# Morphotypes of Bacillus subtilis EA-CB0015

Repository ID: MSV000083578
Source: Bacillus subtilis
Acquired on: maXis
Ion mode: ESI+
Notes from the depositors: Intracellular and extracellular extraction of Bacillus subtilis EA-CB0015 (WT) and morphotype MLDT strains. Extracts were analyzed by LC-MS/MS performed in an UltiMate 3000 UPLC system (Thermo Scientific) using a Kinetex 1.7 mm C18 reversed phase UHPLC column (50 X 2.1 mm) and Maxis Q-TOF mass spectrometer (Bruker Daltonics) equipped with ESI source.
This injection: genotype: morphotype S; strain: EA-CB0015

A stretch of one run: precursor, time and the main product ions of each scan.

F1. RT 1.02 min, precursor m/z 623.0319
Mass	540.004	623.032	477.991	558.019	475.984	393.964	351.964	413.973	415.968	289.946
Intensity	1.000	0.956	0.518	0.331	0.318	0.202	0.159	0.147	0.141	0.140

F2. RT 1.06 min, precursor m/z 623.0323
Mass	540.006	623.032	477.988	558.015	475.992	393.968	455.987	413.975	415.971	541.006
Intensity	1.000	0.896	0.415	0.319	0.268	0.247	0.230	0.163	0.145	0.121

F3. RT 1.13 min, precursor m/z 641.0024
Mass	602.023	540.010	603.016	442.499	517.994	582.020	622.042	189.027	279.112	598.989
Intensity	1.000	0.210	0.205	0.137	0.131	0.129	0.109	0.102	0.100	0.095

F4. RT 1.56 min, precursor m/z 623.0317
Mass	540.005	623.031	477.988	558.017	393.970	475.994	455.985	413.975	415.970	331.952
Intensity	1.000	0.923	0.420	0.360	0.238	0.223	0.221	0.160	0.146	0.111

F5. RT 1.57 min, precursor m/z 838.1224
Mass	622.031	217.098	144.083	644.015	645.024	623.026	505.319	573.243	540.002	646.942
Intensity	1.000	0.312	0.289	0.262	0.097	0.092	0.078	0.062	0.059	0.053

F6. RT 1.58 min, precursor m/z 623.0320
Mass	540.006	623.032	477.988	558.014	475.992	393.970	455.986	413.976	415.973	331.953
Intensity	1.000	0.939	0.368	0.340	0.251	0.228	0.221	0.160	0.152	0.124

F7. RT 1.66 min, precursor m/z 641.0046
Mass	602.025	519.994	641.003	603.027	582.014	330.190	409.124	540.001	604.015	455.991
Intensity	1.000	0.096	0.094	0.090	0.069	0.058	0.056	0.050	0.047	0.044

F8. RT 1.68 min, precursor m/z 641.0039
Mass	602.018	603.019	641.007	518.004	401.165	461.223	149.043	360.759	409.194	385.144
Intensity	1.000	0.130	0.121	0.085	0.084	0.079	0.078	0.075	0.075	0.074

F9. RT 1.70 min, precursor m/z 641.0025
Mass	602.022	603.026	637.966	582.013	538.017	562.007	414.791	254.126	188.012	539.977
Intensity	1.000	0.335	0.136	0.133	0.098	0.095	0.087	0.082	0.072	0.067

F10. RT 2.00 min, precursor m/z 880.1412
Mass	259.115	260.115	622.029	644.024	651.159	714.966	257.084	304.975	566.092	514.697
Intensity	1.000	0.105	0.105	0.084	0.049	0.049	0.047	0.042	0.042	0.040

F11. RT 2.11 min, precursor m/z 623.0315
Mass	540.006	623.032	477.988	558.016	475.993	393.969	455.987	413.976	415.972	331.952
Intensity	1.000	0.885	0.424	0.346	0.233	0.232	0.192	0.157	0.139	0.123

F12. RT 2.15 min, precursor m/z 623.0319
Mass	540.006	623.034	477.989	558.018	393.969	475.993	455.987	413.976	415.971	331.952
Intensity	1.000	0.883	0.363	0.347	0.258	0.245	0.204	0.161	0.153	0.117

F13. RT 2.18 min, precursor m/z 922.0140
Mass	922.011	789.998	259.112	287.090	644.016	301.098	565.992	622.018	785.233	317.991
Intensity	1.000	0.040	0.033	0.031	0.026	0.025	0.025	0.025	0.025	0.024

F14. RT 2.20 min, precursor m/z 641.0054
Mass	602.025	603.026	640.998	622.025	582.025	540.004	385.123	373.964	125.979	358.988
Intensity	1.000	0.157	0.156	0.124	0.088	0.085	0.085	0.061	0.060	0.060

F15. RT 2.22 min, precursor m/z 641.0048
Mass	602.021	540.011	603.043	517.994	601.959	582.011	562.011	641.002	169.053	278.086
Intensity	1.000	0.118	0.110	0.106	0.098	0.092	0.078	0.063	0.060	0.060

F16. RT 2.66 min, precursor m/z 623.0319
Mass	540.005	623.032	477.987	558.016	475.992	393.969	455.985	413.976	415.971	331.952
Intensity	1.000	0.868	0.398	0.315	0.236	0.232	0.212	0.161	0.142	0.133

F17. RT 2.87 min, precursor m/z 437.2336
Mass	437.233	129.107	244.098	130.052	228.097	251.073	423.128	173.128	396.043	199.104
Intensity	1.000	0.106	0.103	0.087	0.083	0.083	0.082	0.076	0.073	0.067

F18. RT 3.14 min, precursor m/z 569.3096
Mass	569.315	229.157	245.119	341.254	96.065	261.119	248.006	430.853	217.023	228.176
Intensity	1.000	0.076	0.069	0.048	0.043	0.041	0.040	0.038	0.037	0.036

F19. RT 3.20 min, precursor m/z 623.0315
Mass	540.006	623.032	477.988	558.016	393.970	475.992	455.986	413.976	415.971	331.952
Intensity	1.000	0.937	0.430	0.337	0.257	0.253	0.208	0.163	0.153	0.136

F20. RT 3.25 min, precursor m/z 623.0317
Mass	540.005	623.032	477.988	558.016	393.970	475.994	455.988	413.976	331.953	415.971
Intensity	1.000	0.832	0.373	0.340	0.232	0.216	0.210	0.167	0.135	0.130

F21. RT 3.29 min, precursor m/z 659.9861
Mass	657.365	658.370	602.022	201.123	129.108	173.096	309.102	213.098	272.151	313.160
Intensity	1.000	0.238	0.177	0.089	0.084	0.081	0.068	0.067	0.067	0.067

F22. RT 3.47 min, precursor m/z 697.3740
Mass	283.140	302.146	169.100	368.228	396.220	622.028	284.142	200.135	602.014	141.108
Intensity	1.000	0.485	0.329	0.265	0.189	0.189	0.171	0.126	0.120	0.092

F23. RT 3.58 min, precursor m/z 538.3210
Mass	106.055	340.248	102.061	95.089	235.203	191.079	134.113	322.238	187.094	177.980
Intensity	1.000	0.437	0.153	0.107	0.106	0.096	0.095	0.094	0.087	0.086

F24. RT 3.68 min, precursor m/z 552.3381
Mass	120.069	354.260	102.058	121.102	121.074	372.276	109.105	336.252	308.253	195.113
Intensity	1.000	0.276	0.255	0.086	0.077	0.060	0.057	0.055	0.054	0.049

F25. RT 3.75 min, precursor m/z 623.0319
Mass	540.005	623.031	477.989	558.016	455.987	475.992	393.970	413.976	415.971	541.009
Intensity	1.000	0.904	0.382	0.342	0.236	0.225	0.219	0.171	0.140	0.128

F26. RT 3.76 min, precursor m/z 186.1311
Mass	165.980	122.010	108.007	166.987	130.044	167.974	168.980	183.993	109.006	109.999
Intensity	1.000	0.312	0.180	0.118	0.109	0.107	0.092	0.086	0.065	0.060

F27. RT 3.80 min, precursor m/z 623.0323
Mass	540.006	623.032	477.987	558.016	475.991	393.970	455.986	415.971	541.007	413.976
Intensity	1.000	0.914	0.411	0.343	0.237	0.221	0.215	0.162	0.143	0.137

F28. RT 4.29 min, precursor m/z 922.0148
Mass	922.013	173.128	919.107	201.118	919.496	919.434	677.981	129.102	919.799	622.043
Intensity	1.000	0.152	0.141	0.091	0.072	0.065	0.059	0.057	0.057	0.052

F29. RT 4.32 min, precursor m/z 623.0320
Mass	540.005	623.032	477.988	558.016	475.993	393.970	455.985	415.972	413.973	331.951
Intensity	1.000	0.880	0.381	0.312	0.228	0.224	0.205	0.160	0.159	0.129

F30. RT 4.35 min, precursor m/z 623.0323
Mass	540.005	623.031	477.988	558.017	393.970	475.991	455.986	413.976	415.971	331.954
Intensity	1.000	0.911	0.365	0.340	0.237	0.233	0.171	0.138	0.126	0.116

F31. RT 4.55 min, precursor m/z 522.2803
Mass	184.206	136.080	233.091	275.100	185.209	165.057	182.082	157.063	262.072	216.067
Intensity	1.000	0.319	0.250	0.234	0.191	0.162	0.162	0.121	0.112	0.070

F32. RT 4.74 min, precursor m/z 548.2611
Mass	548.260	539.752	539.253	540.251	530.745	534.268	533.256	540.757	531.243	530.249
Intensity	1.000	0.179	0.109	0.108	0.058	0.050	0.048	0.044	0.039	0.034

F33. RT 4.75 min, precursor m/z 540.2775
Mass	136.079	198.222	184.107	199.226	233.097	137.079	107.052	278.112	309.263	212.104
Intensity	1.000	0.914	0.268	0.156	0.140	0.139	0.139	0.135	0.116	0.113

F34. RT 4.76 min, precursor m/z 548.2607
Mass	548.261	539.751	539.258	540.251	530.745	533.252	531.243	525.751	534.262	540.750
Intensity	1.000	0.167	0.121	0.085	0.049	0.045	0.036	0.036	0.036	0.034

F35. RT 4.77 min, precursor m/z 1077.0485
Mass	548.260	548.763	549.263	1077.059	1057.583	549.764	550.253	539.744
Intensity	1.000	0.548	0.188	0.175	0.046	0.038	0.037	0.022

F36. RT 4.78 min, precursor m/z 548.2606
Mass	548.262	539.753	539.259	540.246	370.294	524.744	136.078	525.759	533.258	120.069
Intensity	1.000	0.176	0.169	0.091	0.084	0.076	0.075	0.057	0.054	0.052

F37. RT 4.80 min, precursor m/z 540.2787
Mass	136.076	198.220	223.207	135.119	184.107	107.054	119.050	209.090	275.102	365.148
Intensity	1.000	0.448	0.197	0.158	0.148	0.129	0.125	0.101	0.092	0.090

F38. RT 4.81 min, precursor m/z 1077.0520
Mass	548.260	548.762	549.261	1077.044	1066.526	1041.572	548.207	1058.568	1057.552	549.765
Intensity	1.000	0.620	0.412	0.353	0.075	0.073	0.071	0.060	0.059	0.048

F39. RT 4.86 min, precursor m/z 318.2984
Mass	318.299	132.104	150.115	274.278	114.079	275.278	148.899	243.251	133.111	177.007
Intensity	1.000	0.913	0.404	0.280	0.146	0.113	0.070	0.070	0.068	0.068

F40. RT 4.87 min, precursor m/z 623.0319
Mass	540.005	623.033	477.987	558.017	393.968	475.992	455.985	413.977	415.971	541.010
Intensity	1.000	0.884	0.384	0.310	0.244	0.243	0.159	0.141	0.139	0.127

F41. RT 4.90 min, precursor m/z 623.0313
Mass	540.005	623.031	477.988	558.016	393.970	475.993	455.986	415.971	413.976	541.010
Intensity	1.000	0.959	0.368	0.292	0.220	0.205	0.191	0.149	0.146	0.122

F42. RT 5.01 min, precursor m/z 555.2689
Mass	555.269	546.758	546.260	136.076	378.115	541.752	547.250	540.763	212.236	538.769
Intensity	1.000	0.220	0.158	0.123	0.110	0.079	0.072	0.071	0.065	0.064

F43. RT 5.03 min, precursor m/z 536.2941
Mass	136.078	212.237	212.103	237.220	233.093	278.113	261.085	243.107	213.242	226.085
Intensity	1.000	0.714	0.357	0.243	0.232	0.216	0.151	0.148	0.141	0.130

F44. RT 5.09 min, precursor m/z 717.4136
Mass	458.257	226.119	233.150	115.089	607.311	441.237	459.262	370.255	440.248	132.103
Intensity	1.000	0.917	0.584	0.367	0.337	0.308	0.254	0.236	0.202	0.189

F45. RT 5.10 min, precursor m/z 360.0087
Mass	300.290	256.260	212.236	238.243	344.320	132.100	257.265	129.105	353.927	274.281
Intensity	1.000	0.746	0.462	0.174	0.150	0.089	0.070	0.069	0.062	0.060

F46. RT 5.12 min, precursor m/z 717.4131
Mass	458.258	226.118	233.150	115.091	459.257	198.120	327.166	370.257	607.303	343.199
Intensity	1.000	0.854	0.440	0.339	0.301	0.300	0.250	0.207	0.198	0.192

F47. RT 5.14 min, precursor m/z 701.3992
Mass	226.119	115.089	356.239	328.245	226.216	231.096	198.124	327.168	102.058	227.120
Intensity	1.000	0.523	0.382	0.323	0.286	0.260	0.218	0.199	0.170	0.154

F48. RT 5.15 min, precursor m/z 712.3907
Mass	226.117	115.089	712.382	356.237	102.056	226.219	328.240	492.299	187.146	535.271
Intensity	1.000	0.667	0.586	0.472	0.456	0.452	0.293	0.283	0.182	0.165

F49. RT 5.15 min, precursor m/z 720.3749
Mass	720.375	458.258	226.118	233.151	459.264	441.233	187.144	607.311	115.092	343.193
Intensity	1.000	0.979	0.945	0.532	0.436	0.410	0.328	0.275	0.233	0.233

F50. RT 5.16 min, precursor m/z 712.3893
Mass	115.089	226.118	226.217	102.059	712.384	356.242	328.247	492.302	526.261	534.775
Intensity	1.000	0.962	0.915	0.832	0.638	0.549	0.512	0.255	0.250	0.223

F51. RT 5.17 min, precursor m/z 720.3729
Mass	720.370	458.260	226.118	115.089	398.243	233.150	698.856	227.125	521.728	475.220
Intensity	1.000	0.271	0.242	0.196	0.164	0.119	0.101	0.087	0.083	0.079

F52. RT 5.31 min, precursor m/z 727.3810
Mass	727.385	458.259	226.119	233.149	607.306	705.370	115.090	705.877	459.262	718.377
Intensity	1.000	0.485	0.368	0.193	0.185	0.182	0.148	0.139	0.135	0.133

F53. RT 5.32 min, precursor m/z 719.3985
Mass	226.119	240.232	115.089	102.060	370.260	719.402	342.260	534.772	506.321	526.259
Intensity	1.000	0.958	0.913	0.879	0.754	0.713	0.627	0.378	0.364	0.238

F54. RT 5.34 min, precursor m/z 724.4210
Mass	458.260	226.118	233.151	115.089	607.308	441.232	459.260	327.163	361.205	215.139
Intensity	1.000	0.933	0.499	0.437	0.428	0.297	0.257	0.254	0.206	0.200

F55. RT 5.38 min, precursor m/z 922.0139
Mass	922.014	437.196	236.963	453.160	119.089	115.092	373.031	135.084	371.028	284.195
Intensity	1.000	0.117	0.051	0.049	0.049	0.044	0.040	0.036	0.035	0.035

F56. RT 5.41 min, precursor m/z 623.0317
Mass	540.006	623.032	477.988	558.016	475.992	393.969	455.987	415.972	413.975	331.954
Intensity	1.000	0.886	0.394	0.339	0.233	0.213	0.201	0.152	0.146	0.136

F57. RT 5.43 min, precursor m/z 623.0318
Mass	540.006	623.032	477.990	558.016	475.992	393.970	455.986	413.977	415.971	331.950
Intensity	1.000	0.877	0.389	0.319	0.254	0.238	0.199	0.178	0.154	0.129

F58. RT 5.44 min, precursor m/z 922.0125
Mass	922.011	285.241	237.128	225.128	173.074	525.028	572.933	677.998	789.971	390.155
Intensity	1.000	0.146	0.038	0.032	0.030	0.030	0.029	0.029	0.029	0.029

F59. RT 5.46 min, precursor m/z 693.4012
Mass	226.118	115.089	340.245	102.059	198.128	327.165	187.145	231.097	607.313	454.337
Intensity	1.000	0.416	0.364	0.265	0.238	0.204	0.168	0.160	0.128	0.118

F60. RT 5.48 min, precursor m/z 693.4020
Mass	226.118	340.248	115.091	231.097	102.057	327.162	198.125	203.103	187.145	575.320
Intensity	1.000	0.512	0.509	0.294	0.271	0.252	0.249	0.144	0.140	0.125

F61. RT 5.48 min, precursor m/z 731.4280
Mass	458.259	226.116	233.150	607.304	327.163	472.278	115.090	102.060	459.264	441.229
Intensity	1.000	0.842	0.470	0.333	0.316	0.271	0.260	0.226	0.226	0.207

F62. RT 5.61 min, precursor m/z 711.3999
Mass	226.120	115.089	354.262	102.058	711.404	490.319	534.785	355.261	326.271	537.492
Intensity	1.000	0.955	0.562	0.530	0.356	0.308	0.172	0.172	0.161	0.160

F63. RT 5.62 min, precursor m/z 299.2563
Mass	282.279	284.290	243.232	100.077	95.092	240.268	283.272	230.247	169.032	246.914
Intensity	1.000	0.164	0.156	0.130	0.108	0.086	0.086	0.078	0.072	0.069

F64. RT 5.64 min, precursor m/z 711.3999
Mass	115.089	226.118	102.058	354.263	198.124	537.475	227.121	711.402	169.132	523.777
Intensity	1.000	0.875	0.861	0.324	0.208	0.198	0.179	0.175	0.165	0.128

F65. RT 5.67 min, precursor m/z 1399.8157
Mass	1399.814	226.118	115.089	327.165	932.476	461.241	558.292	309.159	933.490	575.321
Intensity	1.000	0.848	0.386	0.349	0.335	0.268	0.241	0.224	0.216	0.199

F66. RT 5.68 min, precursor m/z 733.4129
Mass	115.091	226.118	102.059	268.265	370.294	398.287	733.414	534.348	327.160	187.143
Intensity	1.000	0.813	0.577	0.535	0.448	0.388	0.355	0.218	0.151	0.150

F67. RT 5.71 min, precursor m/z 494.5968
Mass	195.002	299.256	176.991	401.204	300.260	269.039	102.062	475.252	177.998	109.104
Intensity	1.000	0.760	0.268	0.156	0.135	0.097	0.095	0.069	0.066	0.057

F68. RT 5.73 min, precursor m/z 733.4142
Mass	115.089	226.119	102.059	268.261	733.422	370.293	398.289	198.124	399.294	187.145
Intensity	1.000	0.876	0.651	0.616	0.461	0.459	0.441	0.353	0.226	0.201

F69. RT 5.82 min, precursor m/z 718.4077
Mass	226.118	115.089	368.276	102.058	718.408	526.253	504.333	534.769	198.121	369.283
Intensity	1.000	0.863	0.619	0.527	0.486	0.185	0.183	0.173	0.169	0.142

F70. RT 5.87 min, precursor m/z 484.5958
Mass	102.059	115.090	226.116	95.090	209.091	260.128	136.081	181.100	368.274	446.183
Intensity	1.000	0.507	0.306	0.217	0.210	0.190	0.189	0.180	0.178	0.175

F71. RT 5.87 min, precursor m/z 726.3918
Mass	726.391	115.087	102.057	704.878	226.121	704.366	503.727	720.404	551.509	412.311
Intensity	1.000	0.262	0.225	0.203	0.202	0.130	0.126	0.115	0.108	0.090

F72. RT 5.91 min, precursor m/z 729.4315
Mass	226.118	412.306	384.310	115.091	198.123	413.309	102.061	327.167	282.275	231.100
Intensity	1.000	0.592	0.398	0.390	0.375	0.225	0.218	0.208	0.205	0.181

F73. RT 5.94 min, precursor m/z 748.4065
Mass	748.402	485.714	542.752	226.117	282.276	195.001	739.929	458.246	227.105	717.897
Intensity	1.000	0.216	0.168	0.149	0.148	0.143	0.129	0.107	0.103	0.103

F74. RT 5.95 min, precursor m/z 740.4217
Mass	115.090	102.058	226.116	412.305	282.279	384.308	198.123	187.142	283.287	740.426
Intensity	1.000	0.793	0.763	0.368	0.345	0.279	0.238	0.219	0.215	0.209

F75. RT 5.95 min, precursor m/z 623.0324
Mass	540.005	623.033	477.989	558.018	475.993	393.970	455.987	415.971	413.977	541.010
Intensity	1.000	0.904	0.383	0.293	0.213	0.207	0.180	0.131	0.128	0.110

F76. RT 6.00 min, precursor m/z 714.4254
Mass	226.118	115.090	382.293	102.059	231.098	198.125	327.165	575.317	523.778	187.144
Intensity	1.000	0.596	0.398	0.289	0.246	0.223	0.169	0.135	0.131	0.118

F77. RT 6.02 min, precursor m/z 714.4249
Mass	226.119	115.090	382.294	198.124	102.058	231.098	327.165	227.119	187.145	558.297
Intensity	1.000	0.641	0.383	0.239	0.205	0.205	0.169	0.139	0.134	0.130

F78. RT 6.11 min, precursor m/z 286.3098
Mass	286.308	268.295	141.066	269.302	271.171	229.073	111.050	171.020	187.124	226.084
Intensity	1.000	0.108	0.057	0.050	0.043	0.039	0.035	0.030	0.030	0.029

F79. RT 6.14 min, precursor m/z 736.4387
Mass	226.119	115.089	426.318	296.294	198.121	327.164	309.154	231.096	227.123	398.325
Intensity	1.000	0.642	0.400	0.373	0.314	0.217	0.177	0.174	0.173	0.171

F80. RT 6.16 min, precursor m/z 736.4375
Mass	226.119	115.089	231.097	426.318	327.169	296.295	198.126	102.060	398.322	187.146
Intensity	1.000	0.498	0.342	0.324	0.274	0.263	0.240	0.227	0.218	0.127

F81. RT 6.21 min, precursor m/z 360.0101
Mass	357.353	358.358	356.354	339.346	351.145	97.080	146.123	299.168	317.201	172.120
Intensity	1.000	0.108	0.075	0.074	0.065	0.049	0.047	0.045	0.044	0.043

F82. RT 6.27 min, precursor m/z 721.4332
Mass	226.117	115.088	396.311	198.124	231.099	102.060	309.151	368.319	327.169	227.120
Intensity	1.000	0.661	0.483	0.344	0.299	0.253	0.239	0.183	0.181	0.178

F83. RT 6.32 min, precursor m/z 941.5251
Mass	941.524	133.089	105.073	225.122	134.098	374.216	177.114	284.939	758.929	121.095
Intensity	1.000	0.054	0.050	0.035	0.029	0.027	0.020	0.020	0.019	0.017

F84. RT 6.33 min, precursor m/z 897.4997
Mass	897.500	105.074	225.126	177.108	269.156	226.126	487.246	373.221	479.999	622.033
Intensity	1.000	0.049	0.037	0.017	0.016	0.014	0.013	0.012	0.012	0.011

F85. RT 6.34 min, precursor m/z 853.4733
Mass	853.474	133.088	225.127	105.075	106.078	177.114	226.131	178.112	251.136	132.095
Intensity	1.000	0.025	0.024	0.023	0.021	0.018	0.013	0.010	0.009	0.009

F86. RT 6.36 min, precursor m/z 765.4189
Mass	765.419	243.117	177.115	580.546	216.989	133.090	436.222	244.121	331.161	105.077
Intensity	1.000	0.013	0.011	0.010	0.010	0.010	0.009	0.008	0.008	0.008

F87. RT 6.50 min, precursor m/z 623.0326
Mass	540.006	623.032	477.988	558.017	393.968	455.985	475.992	415.970	331.951	413.977
Intensity	1.000	0.873	0.400	0.324	0.234	0.205	0.201	0.156	0.138	0.132

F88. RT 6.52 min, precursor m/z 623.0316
Mass	540.005	623.032	477.988	558.016	393.969	475.994	455.986	413.977	415.971	331.953
Intensity	1.000	0.890	0.393	0.327	0.218	0.218	0.177	0.130	0.129	0.128

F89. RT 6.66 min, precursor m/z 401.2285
Mass	340.357	341.357	401.229	384.384	133.971	117.961	342.353	351.953	261.100	175.029
Intensity	1.000	0.331	0.329	0.226	0.102	0.087	0.080	0.078	0.075	0.066

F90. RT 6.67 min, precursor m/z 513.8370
Mass	201.124	227.174	342.217	212.202	199.178	314.231	327.198	133.086	185.164	341.297
Intensity	1.000	1.000	0.769	0.558	0.536	0.504	0.489	0.440	0.344	0.329

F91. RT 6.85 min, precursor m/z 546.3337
Mass	375.170	319.108	431.234	376.174	263.047	320.114	432.235	487.301	509.280	377.170
Intensity	1.000	0.348	0.188	0.175	0.101	0.077	0.068	0.047	0.041	0.028

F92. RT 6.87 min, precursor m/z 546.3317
Mass	375.171	319.108	431.234	376.177	263.045	320.110	432.236	487.290	509.285	377.174
Intensity	1.000	0.454	0.260	0.191	0.156	0.095	0.052	0.043	0.034	0.031

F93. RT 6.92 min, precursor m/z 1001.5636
Mass	1001.567	105.071	213.157	329.178	413.229	299.049	179.112	225.132	414.244	526.327
Intensity	1.000	0.083	0.076	0.073	0.061	0.056	0.052	0.044	0.042	0.038

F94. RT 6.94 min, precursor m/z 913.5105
Mass	913.507	430.393	133.089	374.214	329.191	330.199	171.068	431.384	463.261	507.269
Intensity	1.000	0.084	0.046	0.032	0.027	0.021	0.020	0.018	0.018	0.016

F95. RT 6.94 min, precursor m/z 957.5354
Mass	957.539	105.076	329.191	507.288	287.141	523.256	199.101	270.147	223.106	252.141
Intensity	1.000	0.042	0.027	0.024	0.021	0.021	0.020	0.019	0.018	0.018

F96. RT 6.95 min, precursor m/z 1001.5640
Mass	1001.567	370.170	120.085	413.236	201.083	223.113	267.145	495.334	482.286	225.132
Intensity	1.000	0.120	0.097	0.093	0.091	0.089	0.073	0.072	0.069	0.068

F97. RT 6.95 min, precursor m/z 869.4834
Mass	869.477	507.262	331.169	133.088	243.123	155.072	566.527	225.124	253.158	135.097
Intensity	1.000	0.034	0.025	0.021	0.021	0.020	0.018	0.015	0.014	0.014

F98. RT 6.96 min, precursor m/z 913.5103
Mass	913.511	246.104	105.074	311.303	330.189	226.132	225.129	375.197	375.231	463.213
Intensity	1.000	0.024	0.022	0.021	0.020	0.017	0.017	0.017	0.015	0.014

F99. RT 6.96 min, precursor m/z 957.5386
Mass	957.537	105.072	339.248	374.217	644.007	493.084	560.550	753.453	155.009	231.059
Intensity	1.000	0.150	0.145	0.096	0.071	0.058	0.056	0.056	0.054	0.052

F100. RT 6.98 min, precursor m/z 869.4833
Mass	869.483	105.074	507.264	271.145	243.116	229.107	226.131	199.090	155.066	509.276
Intensity	1.000	0.048	0.035	0.029	0.024	0.016	0.016	0.015	0.015	0.014
